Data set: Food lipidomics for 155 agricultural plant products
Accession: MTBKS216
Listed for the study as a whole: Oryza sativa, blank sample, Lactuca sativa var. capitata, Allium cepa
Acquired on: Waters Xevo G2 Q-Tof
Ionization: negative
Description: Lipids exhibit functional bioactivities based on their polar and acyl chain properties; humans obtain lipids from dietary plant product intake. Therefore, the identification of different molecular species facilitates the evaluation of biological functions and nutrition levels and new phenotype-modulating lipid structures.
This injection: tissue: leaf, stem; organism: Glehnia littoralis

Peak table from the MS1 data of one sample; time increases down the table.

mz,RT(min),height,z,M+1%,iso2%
975.840,9.51,2.5e2,-,-,-
485.286,9.51,2.2e2,-,-,-
142.883,9.52,4.9e2,-,-,-
144.881,9.52,4.8e2,-,-,-
187.945,9.52,3.4e2,-,-,-
130.042,9.53,2.1e2,-,-,-
144.883,9.53,4.0e2,-,-,-
142.887,9.54,3.5e2,-,-,-
671.472,9.54,6.9e2,-,-,-
195.812,9.55,7.8e2,-,-,-
320.719,9.55,3.5e2,-,-,-
255.819,9.56,3.6e2,-,-,-
137.035,9.56,2.2e2,-,-,-
121.045,9.56,2.0e2,-,-,-
180.862,9.56,2.9e2,-,-,-
226.895,9.56,2.7e2,-,-,-
734.473,9.56,1.9e2,-,-,-
146.966,9.57,3.8e2,-,-,-
221.844,9.58,5.3e2,-,-,-
101.937,9.58,3.7e2,-,-,-
293.176,9.58,2.1e2,-,-,-
123.059,9.58,3.8e2,-,-,-
134.896,9.58,3.6e2,-,-,-
121.040,9.58,1.8e2,-,-,-
156.894,9.59,5.6e2,-,-,-
319.228,9.59,3.2e2,-,-,-
162.897,9.59,3.0e2,-,-,-
106.040,9.59,2.3e2,-,-,-
219.849,9.60,5.6e2,-,-,-
697.480,9.60,2.8e2,-,-,-
243.901,9.60,2.0e2,-,-,-
695.467,9.60,6.5e2,-,-,-
300.198,9.60,5.8e2,-,-,-
115.923,9.60,2.1e2,-,-,-
137.036,9.61,4.1e2,-,-,-
136.894,9.61,3.1e2,-,-,-
160.843,9.61,1.9e2,-,-,-
134.899,9.62,2.4e2,-,-,-
671.475,9.63,5.2e2,-,-,-
142.884,9.63,5.2e2,-,-,-
221.841,9.63,3.7e2,-,-,-
144.882,9.64,5.9e2,-,-,-
107.025,9.64,2.4e2,-,-,-
101.936,9.64,2.2e2,-,-,-
257.827,9.64,3.0e2,-,-,-
139.008,9.65,3.3e2,-,-,-
138.025,9.65,2.6e2,-,-,-
672.455,9.65,3.5e2,-,-,-
219.845,9.66,6.6e2,-,-,-
320.711,9.66,4.2e2,-,-,-
322.716,9.66,6.7e2,-,-,-
696.476,9.66,2.3e2,-,-,-
695.462,9.67,6.2e2,-,-,-
124.044,9.67,4.2e2,-,-,-
485.285,9.67,1.8e2,-,-,-
159.978,9.67,3.8e2,-,-,-
137.031,9.67,3.5e2,-,-,-
107.021,9.68,1.8e2,-,-,-
197.808,9.68,5.9e2,-,-,-
673.477,9.68,2.9e2,-,-,-
226.901,9.69,3.4e2,-,-,-
138.019,9.69,2.6e2,-,-,-
146.966,9.69,4.4e2,-,-,-
133.039,9.69,2.4e2,-,-,-
136.051,9.69,2.0e2,-,-,-
130.040,9.69,4.4e2,-,-,-
257.822,9.69,3.7e2,-,-,-
187.943,9.69,2.3e2,-,-,-
146.879,9.69,2.1e2,-,-,-
987.839,9.69,2.0e2,-,-,-
199.805,9.70,4.3e2,-,-,-
144.885,9.70,4.0e2,-,-,-
121.042,9.70,2.9e2,-,-,-
319.229,9.70,2.1e2,-,-,-
699.507,9.70,2.0e2,-,-,-
672.469,9.71,4.0e2,-,-,-
106.043,9.71,2.8e2,-,-,-
124.049,9.71,2.0e2,-,-,-
197.811,9.71,6.6e2,-,-,-
123.054,9.71,3.2e2,-,-,-
182.835,9.71,1.9e2,-,-,-
148.051,9.71,2.2e2,-,-,-
187.939,9.72,2.6e2,-,-,-
672.482,9.72,4.6e2,-,-,-
1001.832,9.72,2.8e2,-,-,-
697.493,9.72,2.7e2,-,-,-
134.037,9.72,2.1e2,-,-,-
204.943,9.72,2.1e2,-,-,-
101.935,9.72,1.9e2,-,-,-
139.005,9.73,3.2e2,-,-,-
324.711,9.73,1.9e2,-,-,-
221.845,9.73,6.9e2,-,-,-
219.849,9.73,4.4e2,-,-,-
120.057,9.74,3.6e2,-,-,-
671.456,9.74,7.0e2,-,-,-
697.476,9.74,5.2e2,-,-,-
300.207,9.75,3.6e2,-,-,-
485.280,9.76,3.6e2,-,-,-
127.051,9.76,2.5e2,-,-,-
195.813,9.77,7.3e2,-,-,-
106.042,9.77,4.6e2,-,-,-
320.717,9.77,3.8e2,-,-,-
101.938,9.77,2.6e2,-,-,-
255.824,9.77,2.0e2,-,-,-
199.806,9.78,3.0e2,-,-,-
182.839,9.78,2.7e2,-,-,-
137.035,9.78,2.8e2,-,-,-
158.896,9.78,1.8e2,-,-,-
219.844,9.79,6.2e2,-,-,-
1004.836,9.79,5.9e2,-,-,-
669.446,9.79,2.4e2,-,-,-
255.829,9.79,2.0e2,-,-,-
146.971,9.80,4.0e2,-,-,-
673.477,9.80,2.6e2,-,-,-
146.878,9.80,2.2e2,-,-,-
159.973,9.80,2.0e2,-,-,-
142.883,9.80,6.1e2,-,-,-
199.804,9.80,3.8e2,-,-,-
123.054,9.80,2.4e2,-,-,-
221.840,9.81,3.2e2,-,-,-
324.712,9.81,3.0e2,-,-,-
485.285,9.83,2.8e2,-,-,-
136.051,9.83,2.8e2,-,-,-
146.966,9.84,4.6e2,-,-,-
107.024,9.84,2.4e2,-,-,-
123.058,9.84,1.9e2,-,-,-
671.461,9.85,5.9e2,-,-,-
1004.844,9.85,2.9e2,-,-,-
1002.846,9.85,4.2e2,-,-,-
219.846,9.85,5.4e2,-,-,-
160.844,9.85,3.8e2,-,-,-
182.837,9.85,2.6e2,-,-,-
324.713,9.85,2.0e2,-,-,-
139.008,9.86,4.6e2,-,-,-
695.467,9.86,4.1e2,1,38,-
142.882,9.86,4.7e2,-,-,-
697.484,9.86,3.3e2,-,-,-
116.927,9.86,2.2e2,-,-,-
146.963,9.86,2.1e2,-,-,-
158.892,9.86,2.0e2,-,-,-
344.187,9.86,2.0e2,-,-,-
299.203,9.87,7.8e2,-,-,-
144.881,9.87,7.5e2,-,-,-
221.843,9.87,4.4e2,-,-,-
219.850,9.87,4.4e2,-,-,-
320.714,9.87,2.6e2,-,-,-
231.931,9.88,2.4e2,-,-,-
107.028,9.88,2.3e2,-,-,-
162.835,9.88,6.3e2,-,-,-
139.053,9.88,2.1e2,-,-,-
672.465,9.88,3.2e2,-,-,-
137.036,9.88,2.8e2,-,-,-
322.720,9.89,5.0e2,-,-,-
159.978,9.89,4.4e2,-,-,-
187.943,9.89,3.2e2,-,-,-
1002.835,9.89,3.7e2,-,-,-
257.821,9.90,2.8e2,-,-,-
199.804,9.91,6.2e2,-,-,-
134.036,9.91,3.1e2,-,-,-
320.721,9.91,3.1e2,-,-,-
318.720,9.91,1.9e2,-,-,-
243.953,9.91,2.2e2,-,-,-
123.054,9.92,3.3e2,-,-,-
101.933,9.92,3.1e2,-,-,-
146.966,9.92,4.1e2,-,-,-
138.022,9.93,2.8e2,-,-,-
195.812,9.93,6.6e2,-,-,-
695.463,9.93,4.4e2,-,-,-
137.031,9.93,2.4e2,-,-,-
324.711,9.93,2.0e2,-,-,-
322.717,9.93,5.0e2,-,-,-
226.899,9.93,4.4e2,-,-,-
669.444,9.93,3.7e2,-,-,-
182.839,9.94,2.4e2,-,-,-
399.917,9.94,1.8e2,-,-,-
187.946,9.94,2.5e2,-,-,-
121.037,9.95,3.2e2,-,-,-
257.819,9.95,2.8e2,-,-,-
115.921,9.95,1.9e2,-,-,-
377.273,9.96,2.1e2,-,-,-
146.966,9.96,3.5e2,-,-,-
300.207,9.96,3.4e2,-,-,-
130.042,9.96,2.7e2,-,-,-
123.059,9.97,3.5e2,-,-,-
1222.967,9.97,2.2e2,1,105,-
226.901,9.97,2.1e2,-,-,-
137.037,9.97,3.2e2,-,-,-
127.051,9.98,6.6e2,-,-,-
1042.864,9.98,4.6e2,-,-,-
485.279,9.98,3.6e2,-,-,-
697.484,9.98,3.3e2,-,-,-
199.805,9.98,2.6e2,-,-,-
159.979,9.98,2.3e2,-,-,-
144.881,9.99,8.4e2,-,-,-
241.143,9.99,3.5e2,-,-,-
174.861,9.99,3.0e2,-,-,-
221.842,9.99,2.7e2,-,-,-
101.935,9.99,2.1e2,-,-,-
255.816,9.99,3.4e2,-,-,-
697.476,9.99,3.3e2,-,-,-
